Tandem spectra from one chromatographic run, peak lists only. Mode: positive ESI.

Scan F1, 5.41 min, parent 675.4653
strong (>30%): 675.4656
medium (5-30%): 337.1017 365.1367 672.4363 672.9381 673.4551
weak (<5%): 93.0733 103.0658 167.0648 245.1684 321.2548 327.0221 366.1384 373.0989 471.3676 472.2910 561.3952 570.3575 618.4389 672.7709 673.0181 673.9527

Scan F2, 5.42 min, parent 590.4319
strong (>30%): 108.0824 175.1312 233.1733 587.4127 588.4196
medium (5-30%): 87.0382 99.0769 101.0901 115.0712 117.0888 137.1047 157.1206 166.1278 195.1464 204.1551 234.1771 262.1974 291.2152 309.2274
weak (<5%): 118.0924 176.1364 349.2604

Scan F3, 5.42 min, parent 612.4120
strong (>30%): 612.4136
weak (<5%): 157.1195 220.1141 283.2657 284.2720 317.1754 323.1399 331.2230 331.2722 351.1755 355.2305 369.1821 429.2806 442.2615 447.3011 537.2978 609.3162 609.3567 609.4017 609.9342 610.4429 610.6957

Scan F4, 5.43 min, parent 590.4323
strong (>30%): 108.0826 117.0883 137.1048 166.1270 175.1320 204.1529 233.1745 262.1958 587.4141 588.4144
medium (5-30%): 87.0385 99.0752 101.0934 115.0718 157.1228 195.1476 224.1681 251.1843 291.2159 309.2259 425.3178 483.3530

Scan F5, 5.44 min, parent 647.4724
strong (>30%): 647.4696
medium (5-30%): 337.1046
weak (<5%): 89.0543 108.0867 126.9929 133.1075 146.0877 166.0914 223.0964 290.1676 338.1071 351.2101 365.1410 389.2253 441.3706 521.3066 644.4457 644.5934 645.3451 645.3954 645.4516 645.4949

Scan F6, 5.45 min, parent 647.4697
strong (>30%): 337.1043 647.4709
weak (<5%): 119.0803 137.0968 221.1387 251.1402 255.1544 315.2076 321.1674 329.1827 331.1843 338.1069 389.2114 554.4832 610.4799 617.4150 639.4426 643.4843 644.4343 644.5078 645.3456 645.4464

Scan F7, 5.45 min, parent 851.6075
strong (>30%): 851.6057
weak (<5%): 337.1092 345.2026 373.0810 383.2698 391.0529 464.2787 507.3920 508.2915 520.3912 535.3950 537.3276 662.4910 847.5267 847.5936 847.6483 848.5641 848.6368 849.0191 849.2335 849.4853 849.5489

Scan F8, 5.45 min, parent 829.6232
strong (>30%): 115.1082 117.0862 173.1514 231.1958
medium (5-30%): 159.1322 174.1573 175.1272 233.1774 247.1710 289.2366 291.2220 347.2753 365.1380 412.3649 573.3054 639.4543 645.4576 825.5131 825.5580 826.5591 827.5411 827.5914

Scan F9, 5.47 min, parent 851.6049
strong (>30%): 851.6053
medium (5-30%): 848.5292
weak (<5%): 133.0889 137.0541 167.0917 207.1386 293.2098 309.2539 365.1360 411.3119 437.2627 451.3124 511.3436 535.3563 535.3964 847.0794 847.5340 847.5896 848.0298 849.0347 849.4562 849.5453

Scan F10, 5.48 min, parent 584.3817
strong (>30%): 584.3812
medium (5-30%): 133.0835 301.1570 501.3797 502.3868 551.3771 558.0155 581.3964 582.3237 582.3978 582.4400 582.5522
weak (<5%): 89.0548 157.1004 188.0998 196.1804 289.1887 429.2820 509.3508 545.3553 559.0339 573.3853

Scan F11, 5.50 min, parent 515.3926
strong (>30%): 515.3915
medium (5-30%): 512.3589 513.3588
weak (<5%): 145.1029 155.0940 198.2328 199.1312 207.0920 215.1502 227.1320 235.1314 245.1384 259.2026 280.2177 313.2795 314.2898 323.2532 393.3037 419.2557 469.3634 476.3202 495.3535

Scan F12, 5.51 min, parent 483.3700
strong (>30%): 481.3504 483.3704
medium (5-30%): 125.0919 171.1001 189.1099 227.1242
weak (<5%): 97.0985 107.0817 111.1129 189.0856 217.1428 225.1113 228.1248 232.1275 239.2366 278.1789 321.2268 441.3536 480.3464

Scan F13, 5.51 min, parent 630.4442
strong (>30%): 81.0271 117.0858 157.1031 175.1303 186.1238 215.1440 233.1716 244.1641 273.1872 505.3332 563.3759 627.4422
medium (5-30%): 108.0816 331.2133 389.2499 447.2897 448.2965 503.3133 564.3634 619.4034 621.4149 622.4298

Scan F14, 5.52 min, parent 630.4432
strong (>30%): 117.0883 157.1035 175.1317 186.1234 244.1639 273.1844 389.2502 447.2940 505.3347
medium (5-30%): 81.0266 99.0763 206.1380 215.1465 233.1741 302.2067 331.2286 360.2476 371.2380 563.3859 621.4147 627.4401 628.4586

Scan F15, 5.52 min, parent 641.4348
strong (>30%): 641.4332
weak (<5%): 117.0864 186.1223 227.1755 244.1779 273.1850 275.2776 277.1067 283.2590 325.2005 337.1066 389.2470 391.3061 395.3562 447.3014 475.3256 624.4883 638.3635 638.4559 638.6108 639.3605 639.4704

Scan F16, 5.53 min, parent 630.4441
strong (>30%): 117.0878 186.1231 215.1441 244.1656 273.1861 389.2507 447.2934
medium (5-30%): 81.0271 99.0777 157.1014 175.1319 233.1771 291.2166 302.2093 331.2095 331.2274 505.3379 563.3810 564.3764 621.4154 627.4369 630.4416

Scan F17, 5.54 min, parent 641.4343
strong (>30%): 641.4345
weak (<5%): 81.0292 117.0883 157.1215 175.1394 186.1170 195.1547 215.1444 244.1623 273.1859 277.1023 302.2086 311.2970 326.1975 337.1037 389.2500 447.3014 505.3409 638.4046 638.9566 639.3852 639.4616

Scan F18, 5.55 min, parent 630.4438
strong (>30%): 117.0880 175.1316 186.1223 215.1442 244.1656 389.2512 447.2936 505.3377
medium (5-30%): 81.0266 99.0775 115.0712 157.1011 157.1202 206.1395 233.1738 273.1854 291.2186 302.2068 331.2188 563.3769 621.4160 627.4582

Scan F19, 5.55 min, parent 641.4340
strong (>30%): 641.4349
weak (<5%): 117.0886 165.1181 175.1411 191.1809 215.1460 233.1765 239.2353 273.1860 302.2088 325.1990 326.2004 337.1005 407.3061 447.2999 467.3749 505.3405 638.5939 638.9641 639.3551 639.4646 639.5199

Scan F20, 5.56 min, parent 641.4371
strong (>30%): 641.4343
weak (<5%): 117.0872 165.1055 186.1251 187.1254 217.1020 233.1761 273.1868 283.2634 291.2142 325.1993 337.1024 338.1091 389.2888 421.3535 458.8304 512.4309 623.4557 638.6217 639.3804 639.4656 639.6187

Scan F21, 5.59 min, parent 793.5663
strong (>30%): 793.5654
medium (5-30%): 790.5616 791.5631
weak (<5%): 133.0764 144.0745 169.1068 183.2139 184.0699 217.0992 293.2047 311.2992 337.0984 466.2878 477.3326 553.3353 574.3864 594.5380 750.6089 789.5529 790.4216 790.4795 791.5095

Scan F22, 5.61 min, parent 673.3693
strong (>30%): 670.4553 670.9547 671.4680 673.3678
medium (5-30%): 337.0992 349.2174 365.1321 391.3531 407.2033 409.1964 487.1789 599.2992 617.3002
weak (<5%): 115.0840 123.0491 125.0887 145.1014 164.0758 321.2461 408.2112 431.1113 653.4340

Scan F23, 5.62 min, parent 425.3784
strong (>30%): 109.1019 147.1128 159.1125 175.1449 191.1757 205.2006 215.1761 233.2309 407.3755 409.3498 423.3116 423.3613
medium (5-30%): 133.0981 173.1296 177.1557 180.9864 187.1331 189.1628 231.2028 295.2389 325.2938 369.3212

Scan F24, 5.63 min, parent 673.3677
strong (>30%): 670.4556 670.9573 671.4570 673.3663
weak (<5%): 175.1335 232.1154 315.7284 337.0977 365.1379 407.2029 601.4505 670.3889 670.7447 671.5742

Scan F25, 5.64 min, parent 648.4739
strong (>30%): 337.1050
medium (5-30%): 101.0934 108.0818 115.0721 117.0894 137.1054 157.1202 166.1272 175.1334 204.1527 233.1746 262.1929 291.2184 338.1083
weak (<5%): 87.0397 99.0772 176.1334 195.1464 367.2779 389.2437 645.4122 645.4825

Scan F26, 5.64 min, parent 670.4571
strong (>30%): 670.4565
medium (5-30%): 667.4618 667.7840 668.1196 668.4637
weak (<5%): 157.1199 175.1358 186.1225 215.1454 233.1695 283.2719 325.1999 365.1322 389.2368 583.5698 645.6008 667.4124 667.6323 667.9841 668.5167 668.7910 668.8821

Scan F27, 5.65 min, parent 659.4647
strong (>30%): 99.0768 117.0870 175.1292 186.1226 215.1438 233.1770 244.1663 273.1876 302.2075 389.2540 447.2903 505.3383 657.4897
medium (5-30%): 81.0252 157.0993 177.1170 185.1131 313.1981 448.3002 563.3784 621.4191 659.4568

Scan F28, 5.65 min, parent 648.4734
strong (>30%): 108.0829 117.0884 175.1315 233.1739 337.1046
medium (5-30%): 87.0403 99.0769 101.0938 115.0713 137.1048 157.1212 166.1252 176.1358 195.1466 204.1508 262.1979 291.2189 338.1108 367.2662 425.3136 645.4435 645.4797

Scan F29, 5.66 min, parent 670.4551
strong (>30%): 670.4551
medium (5-30%): 667.4554 667.7872 668.1216
weak (<5%): 99.0773 115.0751 157.1207 186.1242 197.0079 215.1438 233.1764 325.1994 366.1468 389.2537 423.3424 447.2887 448.2939 645.5991 667.5143 667.9755 668.4517 668.4847

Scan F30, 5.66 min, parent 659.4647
strong (>30%): 117.0884 186.1228 215.1436 244.1644 273.1870 447.2960
medium (5-30%): 81.0268 99.0769 157.1005 175.1300 233.1736 302.2061 302.7105 331.2288 389.2506 503.3194 505.3347 506.3380 563.3765 621.4185 657.4825 659.4614

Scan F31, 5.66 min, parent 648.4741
strong (>30%): 108.0824 117.0878 137.1037 175.1313 233.1745 337.1065
medium (5-30%): 87.0403 99.0763 101.0928 115.0725 157.1199 166.1257 195.1483 204.1530 231.1585 262.1958 291.2197 338.1117 367.2730 425.3178 645.4431 645.4851

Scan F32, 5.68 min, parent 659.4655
strong (>30%): 117.0880 157.1022 175.1328 186.1233 215.1448 233.1749 273.1865 331.2181 389.2487 447.2937 505.3376 563.3753 657.4854
medium (5-30%): 81.0277 99.0785 115.0714 206.1367 244.1654 302.2071 621.4144 622.4144 659.4636

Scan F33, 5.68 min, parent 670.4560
strong (>30%): 670.4545
medium (5-30%): 667.4616 667.7878
weak (<5%): 108.0814 157.1013 186.1175 215.1488 233.1819 244.1719 325.2002 365.1336 371.2420 381.1141 389.2554 505.3430 539.4302 666.7467 667.7394 667.9617 668.1234 668.4566 668.7938

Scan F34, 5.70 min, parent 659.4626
strong (>30%): 117.0864 157.1004 175.1331 185.1154 186.1236 215.1447 244.1662 273.1879 389.2538 447.2979 505.3436 657.4860
medium (5-30%): 81.0274 197.1135 206.1389 233.1726 243.1577 267.1797 302.2039 331.2095 387.2403 563.3795

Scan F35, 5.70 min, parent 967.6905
strong (>30%): 967.6913
weak (<5%): 101.0954 117.0886 137.1016 157.1212 175.1329 195.1531 204.1503 224.1612 233.1726 291.2184 292.2195 367.2691 493.3527 495.3392 509.3843 799.4572 831.4714 963.6954 964.6170 965.6349 965.6909

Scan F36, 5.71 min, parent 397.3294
strong (>30%): 397.3294
medium (5-30%): 395.3730
weak (<5%): 81.0655 86.0933 95.0796 125.1322 132.0995 133.0811 145.0998 147.1161 154.0876 159.1134 171.9455 201.1540 243.2097 269.1907 276.9687 337.1097 377.0041 378.3765 395.2198 395.3081

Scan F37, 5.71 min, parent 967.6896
strong (>30%): 967.6878
weak (<5%): 99.0754 101.0940 117.0885 157.1214 175.1310 204.1570 233.1710 233.1942 234.1740 291.2082 349.7625 419.2841 474.3538 503.3791 505.3417 535.3937 882.0424 963.5755 963.6360 963.7306 965.6808

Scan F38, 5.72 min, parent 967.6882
strong (>30%): 967.6901
weak (<5%): 87.0349 115.0703 117.0883 137.1039 159.1374 175.1300 233.1750 253.2163 262.1988 291.2202 349.2644 407.3010 508.3606 531.3628 658.4847 680.4927 963.6440 963.7314 964.0132 964.6143 965.6616

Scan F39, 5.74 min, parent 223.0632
strong (>30%): 148.0749 153.9554 159.9453 185.8878 198.9745 200.9688 207.0253 221.1125

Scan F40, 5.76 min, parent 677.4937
strong (>30%): 337.1054 365.1356
medium (5-30%): 101.0939 108.0844 117.0902 137.1031 166.1250 175.1321 204.1513 233.1765 291.2187 311.2937 338.1074 366.1389 674.4440 675.4367 675.4819
weak (<5%): 99.0783 149.0594 157.1197 195.1479 320.2513

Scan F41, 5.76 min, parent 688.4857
strong (>30%): 117.0887 157.1023 157.1231 186.1233 215.1462 233.1721 244.1646 302.2093 331.2176 389.2560 447.2915 505.3323 563.3810
medium (5-30%): 81.0287 175.1307 273.1872 313.1978 360.2485 564.3723 685.4512 686.4498 686.9552

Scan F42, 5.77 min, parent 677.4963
strong (>30%): 117.0888 175.1320 337.1050 365.1371
medium (5-30%): 99.0774 101.0949 108.0828 115.0739 118.0913 137.1044 166.1227 195.1479 204.1514 233.1736 262.1981 291.2271 320.7414 338.1096 366.1404 367.2685 425.3120 675.4730

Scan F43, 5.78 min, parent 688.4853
strong (>30%): 117.0876 175.1323 186.1222 273.1885 447.2956 505.3361 686.4502 686.9535
medium (5-30%): 99.0762 157.1046 157.1213 215.1451 233.1718 235.1589 244.1671 331.2229 389.2491 448.2932 503.3210 563.3773 621.4102 679.4591

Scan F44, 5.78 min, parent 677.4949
strong (>30%): 175.1316 204.1522 233.1751 337.1034 365.1362
medium (5-30%): 87.0387 99.0755 108.0825 117.0884 118.0918 137.1050 157.1194 166.1248 234.1806 262.1929 291.2172 338.1072 366.1410 367.2707 425.3127 675.4924 677.4884

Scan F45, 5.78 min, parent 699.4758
strong (>30%): 699.4760
weak (<5%): 101.0547 109.0968 133.0831 150.0907 186.1218 215.1449 244.1651 302.7101 309.1957 505.3442 561.3940 603.4053 662.2298 671.4723 679.4620 688.9834 696.4210 696.4667 696.9301 697.4598 697.4940

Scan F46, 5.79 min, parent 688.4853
strong (>30%): 186.1221 215.1438 244.1658 686.4512 686.9507
medium (5-30%): 81.0265 99.0770 115.0719 117.0876 157.1033 175.1311 233.1750 235.1597 273.1870 302.2057 331.2291 389.2516 447.2937 505.3352 563.3798 621.4194 679.4572

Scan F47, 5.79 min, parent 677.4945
strong (>30%): 233.1752 337.1060 365.1372
medium (5-30%): 108.0824 115.0730 117.0867 137.1040 157.1181 166.1273 175.1334 204.1535 253.1920 262.1973 291.2229 338.1053 366.1397 675.4493
weak (<5%): 99.0766 101.0927 309.2287 320.2412 367.2665

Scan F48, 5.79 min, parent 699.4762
strong (>30%): 699.4763
weak (<5%): 146.0935 157.1102 186.1239 215.1556 244.1695 337.1017 371.2348 401.2160 487.3277 505.3345 561.4021 603.4069 625.4507 671.4680 693.1626 695.9359 696.4808 696.9940 697.2747 697.4992 697.8909

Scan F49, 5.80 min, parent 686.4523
strong (>30%): 186.1213 686.4504
medium (5-30%): 81.0275 99.0766 115.0730 117.0872 157.1001 175.1323 185.1172 215.1445 233.1725 235.1592 244.1651 273.1876 302.2126 331.2159 389.2531 447.2951 505.3343 563.3761 621.4189 683.9711

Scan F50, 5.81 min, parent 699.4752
strong (>30%): 699.4752
weak (<5%): 115.0724 181.1983 233.1750 249.1521 302.2118 331.2223 331.2473 389.2493 397.2101 403.2405 415.1945 429.0804 505.3291 525.2776 679.4659 696.4716 696.5218 696.5568 696.9999 697.4172 697.4958

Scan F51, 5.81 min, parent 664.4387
strong (>30%): 664.4376
medium (5-30%): 662.4528
weak (<5%): 87.0410 117.0860 137.1035 188.1019 215.1471 229.1508 233.1752 325.1935 337.1181 365.1410 409.2637 467.3050 505.3407 560.3914 661.3754 661.4219 661.4847 661.9026 661.9739 662.9377

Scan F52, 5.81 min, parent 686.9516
strong (>30%): 115.0730 117.0873 157.1012 175.1303 185.1158 186.1220 214.1359 215.1447 244.1673 273.1856 302.2076 447.2950 505.3335 679.4608 686.9537
medium (5-30%): 101.0920 272.1784 387.2346 389.2570 448.2933 563.3781 684.4584

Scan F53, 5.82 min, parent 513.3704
strong (>30%): 115.1092 117.0883 173.1520 185.1321 231.1908
medium (5-30%): 81.0288 99.0379 173.0793 174.1565 214.1533 234.1827 289.2530 313.1997 313.2773 347.2619 349.2401 371.2339 387.2697 429.2839 430.2511 485.3497 511.3838

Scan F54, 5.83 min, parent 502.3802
strong (>30%): 117.0890 173.1517 175.1325 499.3816
medium (5-30%): 99.0759 106.0462 115.0721 115.1066 118.0919 123.0407 131.0528 137.1040 176.2223 183.1415 233.1776 243.1674 299.1555 338.1311 349.1895 421.3453 500.3396 500.3820

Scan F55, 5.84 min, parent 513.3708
strong (>30%): 81.0273 115.1086 173.1509 174.1544 185.1338 214.1538
medium (5-30%): 116.1128 117.0867 175.1368 231.1812 231.1971 232.1977 233.1703 311.2131 369.2574 371.2439 429.2863 487.3260 503.3513 510.3884 511.3988 513.3668

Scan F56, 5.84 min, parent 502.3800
strong (>30%): 115.1096 117.0880 175.1311
medium (5-30%): 99.0749 101.0947 108.0832 115.0721 157.1200 173.1501 174.1503 233.1750 234.1802 261.1060 461.3459 462.3362 479.2988 479.3428 483.4023 499.2980 499.3402 499.3712 500.3891

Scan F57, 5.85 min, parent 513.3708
strong (>30%): 81.0265 115.1081 173.1528 185.1351
medium (5-30%): 99.0755 101.0914 117.0871 174.0797 174.1543 175.1361 203.1565 214.1546 243.1743 271.1297 272.2147 427.3016 429.2859 485.3544 486.3658 510.3916 511.2841 511.3841

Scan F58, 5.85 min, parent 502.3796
strong (>30%): 117.0883 173.1505 175.1329 461.3376
medium (5-30%): 99.0757 101.0931 108.0786 115.1076 145.1132 173.1191 233.1769 361.3581 439.3587 440.3641 479.2885 479.3591 483.4079 484.4180 499.2580 499.2831 499.3660 500.3899

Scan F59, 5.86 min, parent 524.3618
strong (>30%): 522.5970 524.3624
weak (<5%): 85.0975 99.0424 117.0898 121.0595 133.0986 161.1337 211.1324 211.2075 229.1053 277.2180 289.2293 295.2350 353.2784 383.3166 474.2747 485.3295 514.6063 521.3962 521.4516 522.3856

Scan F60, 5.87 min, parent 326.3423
strong (>30%): 326.3429
medium (5-30%): 284.2995
weak (<5%): 107.0808 123.1117 130.1159 141.0860 143.1065 172.1662 178.1295 213.0403 228.8941 230.8772 233.2192 246.8799 261.8736 261.8960 279.9127 280.2014 282.8913 313.9932 320.1319 324.3727

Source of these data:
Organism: Homo sapiens
Acquired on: maXis
Clinical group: healthy
Material: skin
Dataset: DrugMetabolism
